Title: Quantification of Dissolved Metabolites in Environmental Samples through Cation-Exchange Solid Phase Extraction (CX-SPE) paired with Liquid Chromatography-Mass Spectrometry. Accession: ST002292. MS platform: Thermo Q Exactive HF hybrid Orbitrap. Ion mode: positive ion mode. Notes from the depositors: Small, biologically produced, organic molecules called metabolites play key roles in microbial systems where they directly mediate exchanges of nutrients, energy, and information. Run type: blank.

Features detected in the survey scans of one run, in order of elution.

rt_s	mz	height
95	405.200	7.1e4
95	285.112	6.7e4
95	253.123	6.6e4
95	332.222	6.5e4
95	364.176	6.3e4
95	311.128	5.7e4
95	378.228	5.6e4
96	350.197	1.4e5
96	273.112	1.3e5
96	274.181	1.3e5
96	272.186	1.2e5
96	332.150	1.2e5
96	348.217	1.2e5
96	301.144	1.1e5
96	287.164	1.1e5
96	303.123	1.1e5
96	324.238	1.1e5
96	243.138	1.0e5
96	305.139	1.0e5
96	320.150	9.9e4
96	235.170	9.9e4
96	291.123	9.9e4
96	296.128	9.9e4
96	319.202	9.8e4
96	279.159	9.6e4
96	666.157	9.2e4
96	360.181	9.0e4
96	315.123	8.9e4
96	243.150	8.6e4
96	289.180	8.4e4
96	338.233	7.8e4
96	294.134	7.7e4
96	312.124	7.4e4
96	372.181	7.0e4
96	327.159	6.9e4
96	106.087	6.3e4
96	230.248	6.1e4
96	359.197	6.0e4
96	363.191	5.7e4
97	257.117	1.5e5
97	195.138	1.4e5
97	101.060	1.4e5
97	229.122	1.4e5
97	334.165	1.4e5
97	271.133	1.3e5
97	277.144	1.1e5
97	511.157	1.1e5
97	345.181	8.9e4
97	140.011	8.4e4
97	361.212	7.9e4
97	265.180	7.6e4
97	190.050	7.1e4
97	319.155	1.0e5
97	326.197	9.7e4
97	352.212	9.6e4
97	267.159	7.5e4
97	377.207	6.5e4
98	213.094	1.2e5
98	251.070	8.4e4
98	241.123	8.4e4
98	105.034	7.5e4
98	344.150	6.4e4
99	302.139	1.4e5
99	207.138	1.3e5
99	272.129	1.2e5
99	283.147	1.1e5
99	209.154	1.1e5
99	251.164	1.1e5
99	243.102	1.0e5
99	346.165	1.0e5
99	113.060	1.0e5
99	277.180	1.0e5
99	223.112	8.9e4
99	239.128	8.6e4
99	363.228	8.6e4
99	345.160	7.5e4
99	289.107	6.6e4
100	365.207	1.4e5
100	254.212	1.3e5
100	305.175	1.2e5
100	237.149	1.1e5
100	288.123	1.1e5
100	115.076	9.4e4
100	333.181	8.7e4
100	322.238	8.6e4
100	257.234	8.5e4
100	132.102	8.5e4
100	282.113	8.3e4
100	187.112	6.7e4
101	241.086	1.4e5
101	189.127	1.4e5
101	97.065	6.7e4
102	203.147	1.5e5
102	151.112	1.3e5
102	299.128	1.3e5
102	193.123	1.2e5
102	296.243	1.2e5
102	101.097	1.1e5
102	284.128	9.9e4
102	227.147	9.4e4
102	185.115	9.3e4
102	258.170	9.2e4
102	340.212	9.1e4
102	349.212	8.3e4
102	72.045	7.7e4
102	323.206	7.7e4
102	317.186	6.5e4
103	160.097	1.4e5
103	149.060	1.2e5
103	225.149	9.6e4
103	222.185	9.6e4
103	225.112	9.5e4
103	253.144	8.1e4
103	286.052	7.6e4
103	220.170	7.2e4
104	211.116	1.4e5
104	291.159	1.4e5
104	281.158	1.2e5
104	293.186	6.8e4
105	211.133	1.5e5
105	267.142	1.4e5
105	258.149	1.3e5
105	380.174	1.2e5
105	281.195	1.1e5
105	252.196	1.1e5
105	272.165	1.0e5
105	253.126	8.2e4
105	319.166	7.9e4
105	335.196	7.4e4
105	249.160	7.3e4
106	197.117	1.3e5
106	193.086	1.1e5
106	201.131	9.0e4
106	105.070	8.9e4
106	119.086	8.5e4
107	296.222	1.5e5
107	314.139	1.3e5
107	155.107	1.1e5
107	230.154	9.8e4
107	286.202	8.7e4
107	267.152	8.5e4
107	288.228	7.9e4
107	73.040	7.7e4
108	193.068	1.5e5
108	290.139	1.3e5
108	169.068	1.3e5
108	279.171	1.2e5
108	235.153	1.2e5
108	229.126	9.8e4
108	391.332	9.6e4
108	137.096	9.5e4
108	201.091	8.0e4
108	342.170	7.2e4
108	274.108	6.5e4
109	123.081	1.2e5
109	230.186	1.1e5
109	242.223	1.0e5
109	99.092	1.0e5
109	285.112	9.7e4
109	294.134	7.3e4
109	139.112	6.7e4
109	242.118	1.4e5
109	247.097	1.3e5
109	104.037	9.2e4
109	258.207	8.5e4
109	460.270	7.2e4
109	245.157	6.6e4
110	121.102	1.4e5
110	111.081	1.1e5
111	210.170	1.2e5
111	117.091	9.4e4
111	141.139	6.4e4
112	110.097	1.2e5
112	289.155	9.3e4
112	165.102	8.8e4
112	125.096	8.3e4
112	154.098	7.3e4
112	431.014	6.6e4
112	284.129	5.5e4
113	219.142	1.3e5
113	123.117	1.2e5
113	326.233	1.2e5
113	284.222	1.0e5
113	265.155	1.0e5
113	361.285	9.7e4
113	97.065	9.5e4
113	197.129	9.3e4
113	240.182	8.5e4
113	233.081	7.4e4
113	340.212	6.8e4
114	175.076	1.3e5
114	147.084	1.2e5
114	72.045	9.6e4
114	415.211	7.1e4
115	265.164	1.0e5
115	151.075	8.3e4
115	316.227	6.9e4
116	236.092	8.3e4
116	67.042	7.4e4
116	187.145	6.2e4
117	312.217	1.4e5
117	161.096	1.2e5
117	328.233	1.0e5
117	106.053	1.0e5
117	242.186	9.0e4
117	347.270	8.2e4
117	335.270	6.7e4
117	274.109	6.3e4
118	144.102	1.4e5
118	275.179	1.1e5
118	335.197	9.2e4
118	212.033	9.2e4
118	183.121	8.0e4
118	64.017	7.9e4
118	213.037	7.0e4
118	232.155	6.6e4
118	442.275	5.2e4
119	158.063	1.4e5
119	492.168	1.3e5
119	310.045	8.8e4
119	215.110	7.2e4
119	136.022	6.7e4
119	231.048	9.0e4
119	286.165	8.9e4
119	153.037	8.2e4
120	261.116	1.0e5
120	193.134	9.7e4
120	249.112	9.6e4
120	267.102	8.3e4
120	424.186	7.8e4
120	341.104	7.6e4
120	321.254	6.9e4
120	348.134	6.8e4
120	343.296	6.7e4
120	721.507	6.7e4
121	95.086	1.5e5
121	115.123	8.0e4
121	109.065	7.4e4
121	256.202	5.7e4
121	223.145	5.6e4
122	154.050	1.4e5
122	134.097	7.4e4
123	111.044	1.3e5
123	445.000	1.1e5
123	248.186	1.0e5
123	203.110	9.8e4
123	93.070	9.5e4
123	307.238	8.1e4
123	170.081	5.4e4
124	305.223	1.5e5
124	235.075	1.5e5
124	304.133	1.3e5
124	206.081	1.2e5
124	440.045	1.1e5
124	448.141	1.1e5
124	101.080	8.1e4
124	251.139	7.9e4
124	153.102	7.6e4
124	396.395	6.3e4
124	474.268	5.9e4
124	337.249	5.6e4
124	145.076	5.6e4
125	219.105	1.4e5
125	245.081	1.1e5
125	233.129	9.8e4
125	140.537	8.1e4
125	139.679	8.1e4
125	394.234	7.9e4
125	281.223	7.8e4
125	221.081	5.7e4
125	140.986	5.1e4
126	260.059	1.1e5
126	265.191	1.1e5
126	195.158	8.5e4
126	107.073	7.3e4
127	298.202	1.3e5
127	109.089	1.3e5
127	291.207	1.3e5
127	143.118	1.1e5
127	446.260	1.0e5
127	277.157	9.0e4
127	84.081	7.7e4
127	405.054	6.6e4
127	290.269	6.5e4
127	93.058	5.7e4
127	415.212	5.6e4
128	96.081	1.4e5
128	346.249	1.1e5
128	413.988	7.9e4
128	163.087	7.5e4
128	360.181	4.9e4
128	143.073	1.4e5
128	310.165	1.4e5
128	133.086	1.2e5
128	135.067	1.1e5
128	177.113	9.4e4
128	134.060	8.8e4
128	103.087	8.2e4
128	456.027	7.3e4
128	431.015	7.1e4
128	332.255	6.7e4
128	340.260	5.4e4
128	107.061	5.1e4
128	137.060	5.1e4
129	162.113	7.9e4
129	219.113	6.9e4
129	155.118	6.8e4
129	397.974	5.8e4
129	202.050	5.8e4
130	402.234	1.3e5
130	442.058	1.1e5
130	122.060	7.3e4
130	130.123	6.2e4
131	271.997	1.4e5
131	161.071	1.2e5
132	168.066	6.4e4
133	196.145	1.2e5
133	300.217	1.0e5
133	192.066	1.0e5
133	148.087	5.3e4
134	272.150	1.5e5
134	236.092	1.4e5
134	238.075	1.2e5
134	137.071	1.0e5
134	260.140	9.6e4
134	225.091	9.5e4
134	129.103	8.4e4
134	316.176	8.3e4
134	285.229	8.2e4
134	339.109	7.2e4
134	193.096	7.2e4
134	155.107	7.0e4
134	362.197	6.0e4
134	280.097	5.8e4
134	125.096	5.7e4
135	211.144	1.5e5
135	264.123	1.5e5
135	294.134	1.5e5
135	132.102	1.4e5
135	312.181	1.4e5
135	246.170	1.4e5
135	276.123	1.4e5
135	182.082	1.3e5
135	250.107	1.3e5
135	139.087	1.3e5
135	286.166	1.2e5
135	226.108	1.2e5
135	322.166	1.2e5
135	173.071	1.2e5
135	274.213	1.2e5
135	308.150	1.2e5
135	283.148	1.2e5
135	300.181	1.1e5
135	242.085	1.1e5
135	274.110	1.1e5
135	170.081	1.1e5
135	284.197	1.1e5
135	184.097	1.0e5
135	150.055	1.0e5
135	237.124	1.0e5
135	281.150	9.7e4
135	300.229	9.7e4
135	249.124	9.5e4
135	181.097	9.3e4
135	270.135	9.2e4
135	223.108	9.2e4
135	248.092	9.1e4
135	227.139	8.9e4
135	205.097	8.5e4
135	189.055	8.5e4
135	258.113	8.5e4
135	225.124	8.3e4
135	195.114	8.2e4
135	248.165	8.1e4
135	306.134	8.0e4
135	350.197	7.7e4
135	258.182	7.4e4
135	167.082	7.4e4
135	209.129	7.3e4
135	265.119	7.3e4
135	267.134	7.2e4
135	183.113	7.2e4
135	268.118	7.1e4
135	280.120	7.1e4
135	346.165	7.0e4
135	263.140	7.0e4
135	350.160	6.9e4
135	292.118	6.6e4
135	169.097	6.5e4
135	140.071	6.2e4
135	251.139	6.1e4
135	111.081	5.7e4
135	186.059	5.7e4
135	211.108	5.6e4
136	197.129	1.4e5
136	115.087	1.2e5
136	82.066	1.2e5
136	253.155	1.2e5
136	179.082	1.1e5
136	293.124	9.8e4
